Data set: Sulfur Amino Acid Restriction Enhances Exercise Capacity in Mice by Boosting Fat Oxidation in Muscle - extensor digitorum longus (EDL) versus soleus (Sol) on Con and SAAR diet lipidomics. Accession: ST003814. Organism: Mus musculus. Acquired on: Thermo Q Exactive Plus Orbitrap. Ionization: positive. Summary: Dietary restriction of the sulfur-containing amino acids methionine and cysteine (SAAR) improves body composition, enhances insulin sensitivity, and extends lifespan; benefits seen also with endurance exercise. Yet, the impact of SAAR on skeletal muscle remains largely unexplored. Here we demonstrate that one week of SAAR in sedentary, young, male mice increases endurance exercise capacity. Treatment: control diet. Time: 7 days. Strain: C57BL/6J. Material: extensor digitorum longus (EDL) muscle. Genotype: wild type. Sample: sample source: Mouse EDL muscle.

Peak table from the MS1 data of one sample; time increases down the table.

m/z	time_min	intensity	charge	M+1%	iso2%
897.928	19.77	9.4e5	-	-	-
970.841	19.77	9.4e5	1	86	-
761.695	19.77	3.7e5	-	-	-
371.326	19.77	1.8e5	-	-	-
963.811	19.79	1.2e6	1	64	22
972.799	19.79	7.1e5	1	72	-
919.711	19.79	2.9e5	-	-	-
734.774	19.79	2.1e5	-	-	-
665.579	19.79	1.9e5	-	-	-
653.674	19.79	1.7e5	-	-	-
523.471	19.82	6.8e5	1	49	-
894.812	19.82	5.2e5	1	59	-
900.647	19.82	4.8e5	-	-	-
881.759	19.84	7.9e5	1	74	-
827.708	19.84	7.4e5	1	53	-
823.510	19.84	4.7e5	-	-	-
936.822	19.84	2.9e5	-	-	-
517.403	19.84	2.2e5	-	-	-
977.827	19.84	2.0e5	-	-	-
529.439	19.84	1.9e5	-	-	-
446.310	19.84	1.9e5	-	-	-
865.804	19.86	6.2e5	-	-	-
552.506	19.86	5.3e5	-	-	-
822.008	19.86	3.3e5	1	49	-
910.783	19.88	9.6e5	-	-	-
849.567	19.88	8.7e5	1	57	-
788.752	19.88	5.3e5	-	-	-
866.555	19.88	1.7e5	-	-	-
920.827	19.91	1.3e6	1	80	-
992.863	19.91	7.4e5	1	87	-
831.743	19.91	7.0e5	-	-	-
962.836	19.91	5.7e5	1	57	-
948.851	19.91	4.8e5	-	-	-
927.740	19.91	4.6e5	1	41	-
976.852	19.91	4.4e5	-	-	-
905.798	19.91	3.1e5	-	-	-
817.758	19.91	3.0e5	-	-	-
518.332	19.91	2.4e5	-	-	-
782.571	19.91	2.2e5	-	-	-
848.489	19.91	1.7e5	-	-	-
551.503	19.93	1.4e6	-	-	-
847.981	19.93	1.1e6	1	58	-
890.797	19.93	5.6e5	1	30	-
849.551	19.95	7.0e5	1	59	-
535.581	19.95	2.3e5	-	-	-
754.765	19.95	1.7e5	-	-	-
818.868	19.95	1.6e5	-	-	-
313.273	19.98	3.4e5	-	-	-
579.525	19.98	3.1e5	-	-	-
263.236	19.98	2.8e5	-	-	-
385.329	19.98	2.4e5	-	-	-
876.614	20.00	9.1e5	1	31	-
974.871	20.00	6.7e5	-	-	-
895.714	20.00	3.3e5	-	-	-
811.702	20.00	2.2e5	-	-	-
917.836	20.02	1.4e6	-	-	-
873.969	20.02	1.0e6	-	-	-
857.758	20.02	9.3e5	1	74	24
994.879	20.02	5.2e5	1	63	-
434.274	20.02	2.0e5	-	-	-
873.955	20.05	1.2e6	-	-	-
947.845	20.05	1.0e6	-	-	-
916.812	20.05	7.6e5	-	-	-
988.853	20.05	6.7e5	1	53	-
784.776	20.05	3.3e5	-	-	-
339.289	20.05	3.1e5	-	-	-
546.363	20.05	2.6e5	-	-	-
634.452	20.05	1.9e5	-	-	-
665.572	20.05	1.8e5	-	-	-
448.289	20.05	1.8e5	-	-	-
778.589	20.07	6.0e5	-	-	-
921.613	20.07	4.6e5	1	66	-
667.661	20.07	3.6e5	-	-	-
830.770	20.07	3.0e5	1	37	-
972.857	20.09	1.2e6	1	70	-
883.774	20.09	7.3e5	1	74	-
974.816	20.09	7.1e5	1	60	-
763.670	20.09	5.8e5	-	-	-
865.761	20.09	2.4e5	-	-	-
866.800	20.09	2.2e5	-	-	-
605.500	20.09	2.0e5	-	-	-
768.679	20.09	1.9e5	-	-	-
522.363	20.09	1.9e5	-	-	-
936.801	20.12	5.3e5	-	-	-
956.824	20.12	4.6e5	-	-	-
566.622	20.12	3.6e5	1	39	-
549.596	20.12	2.3e5	-	-	-
965.827	20.14	1.1e6	1	72	27
899.942	20.14	8.8e5	-	-	-
757.699	20.14	2.0e5	-	-	-
832.885	20.14	1.5e5	-	-	-
921.728	20.16	3.3e5	-	-	-
531.418	20.16	1.8e5	-	-	-
597.935	20.16	1.6e5	-	-	-
829.725	20.19	5.2e5	1	55	-
770.762	20.19	3.6e5	-	-	-
580.638	20.19	3.0e5	-	-	-
896.828	20.19	2.9e5	-	-	-
321.314	20.19	2.7e5	-	-	-
751.073	20.19	1.7e5	-	-	-
